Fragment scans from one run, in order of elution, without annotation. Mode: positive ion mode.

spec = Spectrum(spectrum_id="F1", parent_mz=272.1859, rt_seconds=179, mz_array=np.array([110.085,127.103,141.086,165.125,169.158,175.141,183.144,211.137,212.142,270.195]), intensity_array=np.array([6,4,14,20,21,10,6,100,13,4]))

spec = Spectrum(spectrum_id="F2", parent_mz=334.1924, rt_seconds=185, mz_array=np.array([114.110,130.067,148.082,149.081,159.134,164.127,173.114,192.122,207.146,216.127]), intensity_array=np.array([28,14,15,16,100,15,20,16,21,14]))

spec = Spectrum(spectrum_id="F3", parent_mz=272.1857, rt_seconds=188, mz_array=np.array([110.087,116.085,142.105,144.085,148.109,169.157,175.143,211.132,227.172,270.175]), intensity_array=np.array([22,36,9,100,16,21,24,17,10,12]))

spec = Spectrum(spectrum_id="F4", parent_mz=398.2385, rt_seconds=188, mz_array=np.array([110.086,138.088,178.157,179.162,223.186,224.193,251.183,261.201,288.149,380.068]), intensity_array=np.array([100,13,33,11,96,9,22,10,8,11]))

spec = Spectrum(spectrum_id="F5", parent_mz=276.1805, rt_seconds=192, mz_array=np.array([102.069,129.119,142.104,167.107,179.105,179.141,225.155,228.156,257.191,274.225]), intensity_array=np.array([17,100,17,25,18,17,42,21,26,27]))

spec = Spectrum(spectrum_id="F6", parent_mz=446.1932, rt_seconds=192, mz_array=np.array([110.086,112.069,152.078,176.084,194.097,269.178,296.145,314.156,315.161,318.183]), intensity_array=np.array([11,13,100,8,18,8,21,51,14,12]))

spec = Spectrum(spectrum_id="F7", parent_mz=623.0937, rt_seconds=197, mz_array=np.array([332.000,394.027,414.037,416.032,456.052,476.063,478.056,540.083,541.087,558.097]), intensity_array=np.array([13,21,14,17,21,27,39,100,10,34]))

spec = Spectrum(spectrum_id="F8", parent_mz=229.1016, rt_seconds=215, mz_array=np.array([120.100,129.126,141.088,142.094,146.079,166.975,169.084,181.038,211.102,212.107]), intensity_array=np.array([11,10,100,12,9,10,14,9,68,9]))

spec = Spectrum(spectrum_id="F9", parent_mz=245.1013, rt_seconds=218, mz_array=np.array([96.094,116.088,139.070,140.071,153.091,163.075,167.064,181.086,209.086,210.087]), intensity_array=np.array([18,19,100,12,20,14,20,34,65,18]))

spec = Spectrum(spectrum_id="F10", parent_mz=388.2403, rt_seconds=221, mz_array=np.array([110.086,139.102,179.142,188.115,207.141,209.157,252.165,286.201,304.205,334.221]), intensity_array=np.array([13,13,100,19,47,47,14,15,50,17]))

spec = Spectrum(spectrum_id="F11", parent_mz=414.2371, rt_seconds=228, mz_array=np.array([101.085,127.056,146.056,189.116,190.117,198.118,211.144,286.181,287.188,370.203]), intensity_array=np.array([12,14,15,100,14,11,11,64,13,11]))

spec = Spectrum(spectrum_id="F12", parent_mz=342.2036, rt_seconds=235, mz_array=np.array([110.082,127.101,136.086,141.085,185.110,187.132,199.143,225.160,245.147,340.196]), intensity_array=np.array([11,12,12,11,12,13,13,12,100,13]))

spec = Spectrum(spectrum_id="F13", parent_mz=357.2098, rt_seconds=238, mz_array=np.array([112.093,127.104,143.099,155.101,171.099,187.134,188.137,209.120,244.164,354.210]), intensity_array=np.array([14,41,68,42,17,100,16,15,50,14]))

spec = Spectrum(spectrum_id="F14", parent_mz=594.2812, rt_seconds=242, mz_array=np.array([150.080,180.090,189.114,207.106,237.119,251.103,294.151,322.147,370.182,540.274]), intensity_array=np.array([25,23,100,36,22,23,17,20,19,27]))

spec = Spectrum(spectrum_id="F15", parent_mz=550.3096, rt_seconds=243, mz_array=np.array([179.147,209.156,238.183,304.211,334.220,436.269,496.297,514.314,515.315,532.334]), intensity_array=np.array([32,47,18,37,22,32,33,100,24,15]))

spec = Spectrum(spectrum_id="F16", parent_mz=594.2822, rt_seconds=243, mz_array=np.array([150.079,180.083,189.114,207.104,237.122,255.133,281.117,322.153,352.159,542.314]), intensity_array=np.array([17,16,100,17,22,18,26,41,26,15]))

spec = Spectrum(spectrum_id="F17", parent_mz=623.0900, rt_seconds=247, mz_array=np.array([331.998,394.024,414.032,416.028,456.049,476.058,478.056,540.081,541.085,558.095]), intensity_array=np.array([11,24,15,14,18,24,40,100,13,35]))

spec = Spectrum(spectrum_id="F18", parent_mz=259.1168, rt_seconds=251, mz_array=np.array([98.997,100.091,121.093,128.089,149.088,167.099,176.977,195.102,213.115,241.114]), intensity_array=np.array([36,21,36,25,34,55,17,100,67,17]))

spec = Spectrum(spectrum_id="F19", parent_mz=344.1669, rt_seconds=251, mz_array=np.array([113.050,121.082,123.061,136.097,147.066,148.093,152.077,165.079,280.160,308.155]), intensity_array=np.array([100,10,18,15,15,16,12,17,18,31]))

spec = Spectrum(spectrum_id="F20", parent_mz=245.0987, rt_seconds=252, mz_array=np.array([96.019,99.003,99.070,113.050,114.055,116.090,127.068,133.069,141.144,151.059]), intensity_array=np.array([11,6,8,100,12,5,5,5,6,5]))

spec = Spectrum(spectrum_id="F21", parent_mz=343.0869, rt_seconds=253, mz_array=np.array([113.050,123.063,136.093,147.063,148.098,165.077,169.083,280.157,308.158,309.161]), intensity_array=np.array([100,21,9,10,12,19,9,24,22,8]))

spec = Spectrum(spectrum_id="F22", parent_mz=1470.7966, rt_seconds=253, mz_array=np.array([98.996,196.989,294.982,392.972,490.963,588.951,686.958,784.938,882.917,980.923]), intensity_array=np.array([7,100,88,98,70,60,29,31,12,9]))

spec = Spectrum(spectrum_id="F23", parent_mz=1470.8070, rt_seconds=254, mz_array=np.array([98.998,196.989,294.981,392.973,490.964,588.952,686.944,784.943,882.922,980.918]), intensity_array=np.array([13,70,100,71,81,51,39,22,13,8]))

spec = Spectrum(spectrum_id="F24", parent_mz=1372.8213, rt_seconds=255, mz_array=np.array([196.991,279.092,294.981,392.972,394.975,490.961,588.954,686.934,784.944,882.929]), intensity_array=np.array([79,6,96,100,8,86,44,14,9,8]))

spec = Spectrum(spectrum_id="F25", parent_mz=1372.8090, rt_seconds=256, mz_array=np.array([196.989,294.982,392.972,394.973,490.965,588.954,686.950,784.951,882.942,980.909]), intensity_array=np.array([79,97,100,7,68,53,22,11,8,7]))

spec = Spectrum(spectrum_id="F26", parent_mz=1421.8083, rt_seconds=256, mz_array=np.array([196.989,245.111,294.979,392.970,441.086,490.962,588.962,686.949,784.946,882.929]), intensity_array=np.array([100,11,64,64,12,48,37,23,12,16]))

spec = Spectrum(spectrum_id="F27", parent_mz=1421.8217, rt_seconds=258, mz_array=np.array([196.990,294.980,392.973,490.963,588.958,686.950,784.940,882.914,980.925,1078.914]), intensity_array=np.array([100,92,80,58,48,47,27,13,9,12]))

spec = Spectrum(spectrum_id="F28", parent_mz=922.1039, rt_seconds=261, mz_array=np.array([234.956,332.937,350.949,383.730,430.925,448.942,478.257,528.919,530.292,678.078]), intensity_array=np.array([17,22,69,17,100,15,13,21,13,17]))

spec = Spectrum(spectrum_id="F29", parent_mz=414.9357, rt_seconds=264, mz_array=np.array([120.984,138.993,149.083,189.117,215.134,218.974,256.975,318.942,336.953,343.219]), intensity_array=np.array([100,6,13,4,4,22,6,5,11,7]))

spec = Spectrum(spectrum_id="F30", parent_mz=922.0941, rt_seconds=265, mz_array=np.array([196.991,234.954,240.963,254.121,332.932,350.944,381.240,430.924,448.930,528.910]), intensity_array=np.array([20,33,17,17,34,65,14,100,31,25]))

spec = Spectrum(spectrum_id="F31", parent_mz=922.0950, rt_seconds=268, mz_array=np.array([234.947,338.937,350.941,380.692,416.922,430.918,448.948,455.319,528.906,612.100]), intensity_array=np.array([14,14,86,14,15,100,14,21,23,15]))

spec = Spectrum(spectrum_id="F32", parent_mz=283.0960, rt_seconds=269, mz_array=np.array([96.062,111.106,139.103,157.117,167.108,178.079,185.118,187.947,205.949,267.920]), intensity_array=np.array([8,41,15,12,34,7,100,7,9,12]))

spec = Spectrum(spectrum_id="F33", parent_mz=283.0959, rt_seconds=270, mz_array=np.array([111.109,128.130,139.109,157.116,157.147,185.118,186.126,249.911,262.165,267.930]), intensity_array=np.array([28,6,25,14,6,100,8,11,6,5]))

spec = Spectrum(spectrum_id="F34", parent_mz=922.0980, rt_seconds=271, mz_array=np.array([332.937,336.209,350.936,368.951,414.975,429.267,430.927,448.941,531.331,570.373]), intensity_array=np.array([32,16,20,18,16,18,100,28,16,15]))

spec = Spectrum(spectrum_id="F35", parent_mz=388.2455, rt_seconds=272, mz_array=np.array([125.086,179.142,180.144,207.146,209.157,226.184,304.211,316.200,334.233,352.241]), intensity_array=np.array([17,81,19,66,47,18,100,12,15,17]))

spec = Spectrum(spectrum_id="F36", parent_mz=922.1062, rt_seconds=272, mz_array=np.array([234.950,332.931,350.943,365.919,416.931,430.926,445.888,448.941,528.918,532.015]), intensity_array=np.array([14,26,51,14,14,100,16,16,16,15]))

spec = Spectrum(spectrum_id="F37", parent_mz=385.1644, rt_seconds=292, mz_array=np.array([134.048,179.143,207.145,209.158,226.192,238.190,304.211,316.210,334.225,370.250]), intensity_array=np.array([17,100,48,67,14,26,94,12,18,12]))

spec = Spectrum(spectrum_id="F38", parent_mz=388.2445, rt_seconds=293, mz_array=np.array([125.087,179.143,180.147,207.142,209.159,210.161,238.190,304.210,305.215,334.224]), intensity_array=np.array([9,100,14,56,61,12,22,88,15,27]))

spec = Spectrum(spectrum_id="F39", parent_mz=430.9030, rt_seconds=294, mz_array=np.array([136.951,190.990,234.942,252.954,270.968,272.971,288.982,332.933,350.948,396.272]), intensity_array=np.array([14,12,19,32,100,8,16,8,17,11]))

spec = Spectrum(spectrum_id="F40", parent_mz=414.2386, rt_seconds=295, mz_array=np.array([120.984,127.106,141.126,143.102,155.104,171.102,244.164,268.171,301.196,311.211]), intensity_array=np.array([30,38,18,19,47,71,100,19,21,20]))

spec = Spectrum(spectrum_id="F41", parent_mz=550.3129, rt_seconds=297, mz_array=np.array([179.141,207.141,209.157,304.206,306.224,370.252,436.271,496.298,514.316,532.324]), intensity_array=np.array([32,24,74,26,20,19,19,38,100,33]))

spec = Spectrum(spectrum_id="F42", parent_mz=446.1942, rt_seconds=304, mz_array=np.array([150.111,152.079,153.082,176.083,194.096,218.094,260.114,278.134,285.937,314.156]), intensity_array=np.array([9,100,11,20,55,14,12,19,14,43]))

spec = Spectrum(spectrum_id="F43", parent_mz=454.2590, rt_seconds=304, mz_array=np.array([136.098,189.117,245.165,273.164,275.177,292.207,370.230,371.237,400.248,418.264]), intensity_array=np.array([24,34,89,43,56,16,100,15,31,18]))

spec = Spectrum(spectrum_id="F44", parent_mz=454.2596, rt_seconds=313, mz_array=np.array([136.095,245.165,246.166,273.164,275.181,370.231,371.233,382.231,400.246,418.264]), intensity_array=np.array([16,82,16,55,25,100,23,18,22,12]))

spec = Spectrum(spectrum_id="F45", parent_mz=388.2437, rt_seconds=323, mz_array=np.array([179.143,180.147,181.161,207.144,209.156,304.211,305.213,316.213,334.223,352.241]), intensity_array=np.array([100,29,16,43,72,99,21,16,13,14]))

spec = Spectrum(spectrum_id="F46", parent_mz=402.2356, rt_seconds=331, mz_array=np.array([95.040,112.067,127.106,141.121,147.099,192.127,202.041,244.166,277.156,287.179]), intensity_array=np.array([10,100,18,10,14,11,10,14,11,10]))

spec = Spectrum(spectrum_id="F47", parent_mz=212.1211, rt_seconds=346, mz_array=np.array([125.090,125.117,126.095,132.102,134.074,136.089,142.109,153.086,168.079,195.106]), intensity_array=np.array([100,5,4,3,4,3,4,17,6,62]))

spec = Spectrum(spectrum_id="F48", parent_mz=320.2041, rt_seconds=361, mz_array=np.array([98.073,107.067,216.135,233.167,234.163,261.166,261.211,262.158,303.195,304.210]), intensity_array=np.array([7,10,11,49,13,100,6,12,8,6]))

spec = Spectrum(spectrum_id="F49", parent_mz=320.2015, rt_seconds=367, mz_array=np.array([136.095,188.133,216.134,217.137,232.174,233.165,234.168,261.162,262.167,303.189]), intensity_array=np.array([11,6,15,4,4,48,15,100,25,9]))

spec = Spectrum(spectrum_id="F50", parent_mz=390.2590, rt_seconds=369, mz_array=np.array([179.145,180.147,181.162,207.146,209.160,211.176,238.192,304.214,306.230,307.235]), intensity_array=np.array([32,12,63,24,57,23,100,29,69,15]))

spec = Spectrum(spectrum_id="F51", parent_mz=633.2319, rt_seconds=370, mz_array=np.array([101.086,119.049,136.082,137.088,179.143,225.159,268.146,269.150,281.155,615.378]), intensity_array=np.array([2,4,60,4,2,2,100,13,2,2]))

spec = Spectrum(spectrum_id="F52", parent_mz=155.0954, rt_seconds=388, mz_array=np.array([98.078,99.107,111.111,112.111,114.057,115.064,127.104,128.103,128.120,153.105]), intensity_array=np.array([8,22,7,13,11,10,100,13,17,8]))

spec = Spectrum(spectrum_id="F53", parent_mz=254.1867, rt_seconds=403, mz_array=np.array([98.073,125.089,127.105,155.104,167.146,168.147,195.143,196.145,197.146,211.155]), intensity_array=np.array([7,14,5,9,22,5,100,13,3,3]))

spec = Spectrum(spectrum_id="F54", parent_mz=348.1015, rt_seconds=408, mz_array=np.array([110.089,127.114,136.083,137.068,137.086,178.102,181.097,193.005,267.184,331.266]), intensity_array=np.array([6,5,100,11,13,5,5,6,5,5]))

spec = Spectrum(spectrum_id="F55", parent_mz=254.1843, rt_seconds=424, mz_array=np.array([98.077,125.090,136.084,137.082,167.143,168.146,194.159,195.143,196.146,237.170]), intensity_array=np.array([6,14,15,2,18,3,4,100,12,2]))

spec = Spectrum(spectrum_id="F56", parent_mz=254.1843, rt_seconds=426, mz_array=np.array([98.074,125.088,136.081,137.086,167.144,194.158,195.143,196.145,197.153,237.173]), intensity_array=np.array([3,9,14,3,19,7,100,9,2,2]))

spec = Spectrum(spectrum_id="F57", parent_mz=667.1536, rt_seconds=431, mz_array=np.array([126.074,136.082,340.672,383.239,450.251,478.058,540.094,569.257,622.129,623.128]), intensity_array=np.array([5,11,4,5,4,4,8,4,100,16]))

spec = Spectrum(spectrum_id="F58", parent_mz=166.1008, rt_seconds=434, mz_array=np.array([103.069,120.098,121.102,149.070,151.044,161.964]), intensity_array=np.array([23,100,12,8,6,5]))

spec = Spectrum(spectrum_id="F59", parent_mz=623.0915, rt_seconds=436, mz_array=np.array([332.003,394.031,414.040,416.037,456.057,476.069,478.062,540.088,541.091,558.104]), intensity_array=np.array([12,22,17,16,21,21,35,100,11,31]))

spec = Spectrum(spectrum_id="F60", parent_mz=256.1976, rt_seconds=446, mz_array=np.array([99.107,124.132,125.091,152.130,167.149,169.162,195.144,197.161,198.163,254.205]), intensity_array=np.array([14,15,15,18,18,38,56,100,18,17]))

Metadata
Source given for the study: Colostethus panamansis
MS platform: maXis
Sample: setting: dorsal skin; medium: R2A broth; extract: ethyl acetate
Project: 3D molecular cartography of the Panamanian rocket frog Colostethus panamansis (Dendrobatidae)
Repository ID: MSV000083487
